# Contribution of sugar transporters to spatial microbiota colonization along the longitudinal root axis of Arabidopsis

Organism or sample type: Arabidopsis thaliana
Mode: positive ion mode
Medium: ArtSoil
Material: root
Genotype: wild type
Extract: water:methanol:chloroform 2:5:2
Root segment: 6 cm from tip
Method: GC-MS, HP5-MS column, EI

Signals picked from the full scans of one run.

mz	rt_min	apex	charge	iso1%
273.267	23.36	3.6e3	1	27
200.161	23.36	3.3e3	-	-
118.080	23.36	3.2e3	-	-
188.159	23.36	2.7e3	-	-
142.082	23.36	2.7e3	-	-
242.209	23.36	2.5e3	-	-
85.103	23.36	2.3e3	-	-
115.059	23.36	4.7e3	-	-
197.085	23.36	3.0e3	-	-
329.047	23.38	2.9e3	-	-
156.012	23.38	4.1e3	-	-
406.100	23.39	2.6e3	-	-
269.054	23.39	2.5e3	-	-
193.004	23.40	4.2e3	-	-
403.058	23.40	2.5e3	-	-
328.048	23.42	2.9e3	-	-
269.052	23.42	2.4e3	-	-
207.169	23.44	2.9e3	-	-
207.164	23.45	2.8e3	-	-
248.998	23.45	4.3e3	-	-
119.003	23.50	3.2e3	-	-
193.003	23.51	4.0e3	-	-
271.128	23.52	3.1e3	1	28
450.230	23.52	1.5e4	1	41
361.183	23.52	9.3e3	1	38
321.135	23.52	9.2e3	1	29
169.075	23.52	4.7e3	1	16
232.101	23.52	4.3e3	-	-
218.112	23.52	3.4e3	-	-
191.096	23.52	3.2e3	-	-
129.076	23.52	3.2e3	-	-
217.099	23.53	1.2e4	-	-
325.001	23.53	4.4e3	-	-
243.132	23.53	3.5e3	1	25
346.107	23.53	2.6e3	-	-
129.042	23.53	2.6e3	-	-
204.107	23.53	3.3e3	-	-
147.179	23.53	3.0e3	-	-
117.041	23.53	2.3e3	-	-
225.052	23.54	3.3e3	-	-
207.165	23.54	3.1e3	-	-
269.049	23.54	2.3e3	-	-
429.107	23.55	2.0e4	1	42
221.093	23.55	1.6e4	1	26
369.135	23.55	2.7e3	-	-
503.129	23.55	7.5e3	1	50
415.054	23.55	4.5e3	-	-
403.057	23.55	3.0e3	-	-
295.115	23.55	5.0e3	1	32
401.007	23.55	2.8e3	-	-
327.037	23.56	8.7e3	-	-
207.168	23.56	3.2e3	-	-
505.126	23.56	3.2e3	-	-
269.052	23.62	2.3e3	-	-
193.005	23.66	3.9e3	-	-
217.104	23.67	3.5e3	-	-
329.043	23.67	2.6e3	-	-
328.043	23.69	2.6e3	-	-
193.002	23.71	3.9e3	-	-
482.412	23.73	6.1e3	1	43
122.111	23.74	6.2e3	-	-
254.028	23.74	5.6e3	-	-
115.059	23.74	4.5e3	-	-
94.079	23.74	4.5e3	-	-
191.185	23.74	4.4e3	-	-
92.063	23.74	4.4e3	-	-
200.162	23.74	4.0e3	-	-
61.012	23.74	3.8e3	-	-
80.059	23.74	3.1e3	-	-
233.235	23.74	2.9e3	-	-
207.167	23.74	2.9e3	-	-
328.042	23.74	2.8e3	-	-
221.234	23.74	2.7e3	-	-
484.425	23.74	2.6e3	-	-
142.083	23.74	2.6e3	-	-
143.092	23.74	1.9e4	-	-
135.121	23.74	1.9e4	-	-
160.130	23.74	1.9e4	-	-
163.154	23.74	1.8e4	1	16
275.284	23.74	1.8e4	1	23
471.420	23.74	1.7e4	1	39
67.056	23.74	1.7e4	1	9
120.097	23.74	1.7e4	-	-
213.172	23.74	1.6e4	-	-
149.137	23.74	1.5e4	1	16
173.139	23.74	1.5e4	-	-
217.203	23.74	1.3e4	1	18
117.074	23.74	1.3e4	-	-
71.088	23.74	1.3e4	1	9
203.187	23.74	1.2e4	1	22
123.121	23.74	1.1e4	1	15
157.106	23.74	1.0e4	-	-
155.093	23.74	1.0e4	-	-
85.104	23.74	1.0e4	1	7
148.127	23.74	9.1e3	-	-
215.187	23.74	9.1e3	-	-
97.104	23.74	9.1e3	1	13
177.170	23.74	8.7e3	1	18
355.349	23.74	8.1e3	-	-
171.123	23.74	7.8e3	-	-
201.171	23.74	7.8e3	-	-
189.170	23.74	7.6e3	-	-
134.112	23.74	7.2e3	-	-
132.096	23.74	7.2e3	-	-
329.333	23.74	7.1e3	1	32
106.079	23.74	6.9e3	-	-
185.139	23.74	6.8e3	-	-
261.267	23.74	6.4e3	1	23
259.251	23.74	6.4e3	1	27
245.235	23.74	6.2e3	1	23
187.154	23.74	5.9e3	-	-
137.137	23.74	5.9e3	-	-
108.095	23.74	5.8e3	-	-
158.113	23.74	5.5e3	-	-
229.203	23.74	5.4e3	1	23
144.097	23.74	5.4e3	-	-
214.177	23.74	5.3e3	-	-
303.314	23.74	5.3e3	1	21
228.195	23.74	4.6e3	-	-
273.267	23.74	4.6e3	-	-
227.187	23.74	4.5e3	-	-
136.128	23.74	4.2e3	-	-
118.080	23.74	4.2e3	-	-
367.349	23.74	4.1e3	-	-
169.109	23.74	4.0e3	-	-
274.275	23.74	4.0e3	-	-
197.138	23.74	4.0e3	-	-
288.290	23.74	4.0e3	-	-
125.137	23.74	3.7e3	-	-
395.382	23.74	3.6e3	-	-
172.129	23.74	3.2e3	-	-
302.306	23.74	3.2e3	-	-
346.100	23.74	3.0e3	-	-
345.272	23.74	2.9e3	1	33
235.248	23.74	2.8e3	-	-
253.202	23.74	2.8e3	-	-
181.110	23.74	2.8e3	-	-
165.169	23.74	2.8e3	-	-
216.192	23.74	2.8e3	-	-
183.123	23.74	2.7e3	-	-
403.058	23.74	2.7e3	-	-
205.202	23.74	2.6e3	-	-
128.066	23.74	2.6e3	-	-
196.133	23.74	2.6e3	-	-
353.334	23.74	2.5e3	-	-
219.218	23.74	2.3e3	-	-
182.117	23.74	2.3e3	-	-
291.224	23.74	2.3e3	-	-
69.072	23.74	1.8e4	1	9
83.088	23.74	1.1e4	1	11
146.112	23.74	1.1e4	-	-
175.154	23.74	9.4e3	1	21
111.121	23.74	8.5e3	1	12
199.155	23.74	8.3e3	-	-
354.341	23.74	6.7e3	-	-
247.251	23.74	6.2e3	-	-
162.144	23.74	5.8e3	-	-
174.145	23.74	5.6e3	-	-
368.357	23.74	5.0e3	1	25
283.252	23.74	4.3e3	-	-
287.284	23.74	4.3e3	-	-
241.204	23.74	3.9e3	-	-
231.218	23.74	3.8e3	-	-
151.153	23.74	3.5e3	-	-
234.241	23.74	3.4e3	-	-
207.217	23.74	3.2e3	-	-
156.096	23.74	3.1e3	-	-
329.045	23.74	2.7e3	-	-
101.045	23.74	2.6e3	-	-
301.299	23.74	2.4e3	-	-
99.120	23.74	2.3e3	-	-
103.059	23.75	3.0e3	-	-
269.051	23.76	2.5e3	-	-
207.168	23.77	3.0e3	-	-
327.040	23.78	9.2e3	-	-
215.187	23.82	2.6e3	-	-
217.105	23.84	3.3e3	-	-
406.099	23.85	2.5e3	-	-
217.104	23.88	3.1e3	-	-
343.048	23.92	3.2e3	-	-
329.045	23.92	3.0e3	-	-
218.210	23.93	2.6e3	1	26
192.009	23.96	2.5e3	-	-
255.026	23.99	3.1e3	-	-
343.045	24.00	3.3e3	-	-
415.054	24.02	2.9e3	-	-
207.168	24.03	3.0e3	-	-
221.092	24.03	4.6e3	-	-
269.051	24.03	2.6e3	-	-
327.040	24.04	8.4e3	-	-
343.050	24.06	3.2e3	-	-
195.061	24.06	2.3e3	-	-
217.106	24.08	3.0e3	-	-
329.047	24.08	2.6e3	-	-
343.046	24.09	3.3e3	-	-
119.003	24.11	3.0e3	-	-
255.027	24.14	3.1e3	-	-
328.044	24.14	2.8e3	-	-
193.003	24.14	3.6e3	-	-
207.168	24.14	2.9e3	-	-
403.057	24.16	2.6e3	-	-
269.050	24.20	2.3e3	-	-
221.093	24.20	6.4e3	-	-
295.116	24.21	2.9e3	-	-
346.100	24.21	3.0e3	-	-
295.114	24.21	2.5e3	-	-
484.430	24.23	2.8e3	1	47
484.425	24.23	2.8e3	1	47
217.107	24.25	3.1e3	-	-
197.085	24.25	2.8e3	-	-
217.110	24.27	3.3e3	-	-
343.048	24.29	3.2e3	-	-
217.105	24.29	2.7e3	-	-
329.046	24.35	2.9e3	-	-
332.078	24.38	2.3e3	-	-
356.086	24.38	2.3e3	-	-
343.049	24.39	3.0e3	-	-
328.044	24.45	3.0e3	-	-
329.043	24.47	2.8e3	-	-
225.051	24.48	3.1e3	-	-
129.076	24.49	8.3e3	-	-
430.106	24.49	6.5e3	-	-
74.050	24.49	5.9e3	-	-
415.054	24.49	3.9e3	-	-
207.168	24.49	3.1e3	-	-
73.127	24.49	2.7e3	-	-
355.084	24.49	1.6e4	1	36
221.093	24.49	1.2e4	1	24
243.132	24.49	7.7e3	1	26
191.098	24.49	7.0e3	-	-
319.170	24.49	4.8e3	-	-
331.164	24.49	3.2e3	-	-
257.111	24.49	2.7e3	-	-
504.129	24.49	2.6e3	-	-
271.128	24.49	1.0e4	1	27
451.235	24.49	1.0e4	1	42
205.109	24.49	5.6e3	-	-
103.060	24.49	4.5e3	1	14
431.104	24.49	4.1e3	1	35
295.114	24.49	3.5e3	-	-
331.168	24.49	3.1e3	-	-
230.123	24.49	2.9e3	-	-
401.009	24.49	2.3e3	1	39
169.074	24.50	1.4e4	1	17
189.084	24.50	3.6e3	-	-
117.040	24.50	2.5e3	1	17
503.127	24.50	5.3e3	-	-
343.042	24.50	4.2e3	-	-
129.041	24.50	3.8e3	-	-
450.229	24.50	3.0e3	-	-
267.017	24.50	6.0e3	-	-
403.058	24.52	2.7e3	-	-
406.099	24.53	2.4e3	-	-
343.046	24.54	3.3e3	-	-
327.040	24.57	8.5e3	1	33
255.028	24.59	3.2e3	-	-
329.045	24.60	2.8e3	-	-
243.132	24.63	3.6e3	-	-
328.045	24.63	2.6e3	-	-
217.108	24.63	1.1e4	-	-
129.075	24.63	3.5e3	-	-
191.095	24.63	3.4e3	-	-
192.010	24.63	2.3e3	-	-
321.135	24.64	1.5e4	1	28
450.227	24.64	5.9e3	-	-
162.976	24.64	2.4e3	-	-
207.168	24.64	2.8e3	-	-
129.041	24.65	2.6e3	-	-
343.053	24.65	2.8e3	-	-
119.003	24.66	3.2e3	-	-
343.047	24.66	3.1e3	-	-
403.061	24.67	2.4e3	-	-
346.099	24.67	2.7e3	-	-
328.047	24.68	3.1e3	-	-
207.168	24.69	2.8e3	-	-
193.003	24.71	4.4e3	-	-
343.048	24.71	3.2e3	-	-
197.085	24.77	2.9e3	-	-
329.046	24.81	2.8e3	-	-
207.165	24.85	2.9e3	-	-
343.042	24.85	3.3e3	-	-
207.168	24.86	2.9e3	-	-
361.182	24.87	2.5e3	-	-
328.044	24.89	3.1e3	-	-
193.001	24.90	3.9e3	-	-
406.098	24.91	2.6e3	-	-
343.047	24.93	3.1e3	-	-
207.165	24.93	2.8e3	-	-
255.027	24.94	3.0e3	-	-
328.046	24.97	2.4e3	-	-
343.052	24.98	3.1e3	-	-
343.047	24.99	3.1e3	-	-
193.004	25.00	3.7e3	-	-
192.009	25.01	2.3e3	-	-
328.042	25.02	3.0e3	-	-
193.002	25.03	3.9e3	-	-
255.025	25.03	3.1e3	-	-
269.051	25.04	2.3e3	-	-
129.077	25.06	5.1e3	-	-
329.047	25.07	2.5e3	-	-
267.017	25.09	5.3e3	-	-
193.003	25.14	3.8e3	-	-
225.053	25.14	2.9e3	-	-
406.098	25.14	2.3e3	-	-
343.048	25.17	3.2e3	-	-
328.048	25.17	2.5e3	-	-
329.047	25.18	2.4e3	-	-
343.050	25.24	2.8e3	-	-
327.038	25.25	7.3e3	-	-
343.046	25.26	3.2e3	-	-
207.167	25.27	2.9e3	-	-
162.976	25.27	2.4e3	-	-
156.012	25.28	3.0e3	2	35
343.051	25.29	3.0e3	-	-
217.110	25.30	2.5e3	-	-
193.000	25.31	4.2e3	-	-
217.105	25.31	2.4e3	-	-
269.051	25.34	2.5e3	-	-
225.051	25.35	2.9e3	-	-
328.044	25.35	2.8e3	-	-
327.041	25.37	8.1e3	-	-
403.058	25.37	2.5e3	-	-
193.004	25.38	3.8e3	-	-
207.168	25.39	2.9e3	-	-
119.001	25.39	2.5e3	-	-
255.027	25.40	3.0e3	-	-
207.164	25.42	2.9e3	-	-
329.046	25.43	2.6e3	-	-
403.058	25.44	2.5e3	-	-
269.052	25.44	2.3e3	-	-
328.040	25.46	2.7e3	-	-
343.046	25.47	3.2e3	-	-
255.026	25.48	3.0e3	-	-
207.166	25.49	2.8e3	-	-
343.053	25.50	2.7e3	-	-
328.043	25.54	3.1e3	-	-
207.165	25.56	2.8e3	-	-
343.048	25.56	2.7e3	-	-
192.009	25.57	2.4e3	-	-
193.000	25.58	3.6e3	-	-
255.028	25.58	3.0e3	-	-
346.099	25.59	2.7e3	-	-
329.044	25.60	2.6e3	-	-
343.043	25.60	3.5e3	-	-
193.006	25.61	3.3e3	-	-
221.092	25.61	7.7e3	1	22
267.017	25.61	5.8e3	-	-
356.084	25.62	4.2e3	-	-
343.049	25.62	3.4e3	-	-
503.127	25.63	4.0e3	-	-
193.002	25.63	4.0e3	-	-
207.167	25.64	3.0e3	-	-
329.045	25.65	2.5e3	-	-
197.085	25.65	2.5e3	-	-
217.106	25.65	2.7e3	-	-
403.059	25.66	2.4e3	-	-
328.044	25.67	3.0e3	-	-
225.051	25.68	3.2e3	-	-
316.212	25.69	4.4e3	1	19
647.449	25.69	9.1e3	1	48
662.473	25.70	5.2e3	1	51
316.713	25.70	2.4e3	-	-
269.052	25.70	2.5e3	-	-
328.039	25.71	2.6e3	-	-
255.027	25.73	3.0e3	-	-
197.086	25.77	2.3e3	-	-
343.047	25.81	2.9e3	-	-
329.044	25.87	2.6e3	-	-
207.164	25.88	2.8e3	-	-
217.106	25.89	2.4e3	-	-
207.168	25.94	2.8e3	-	-
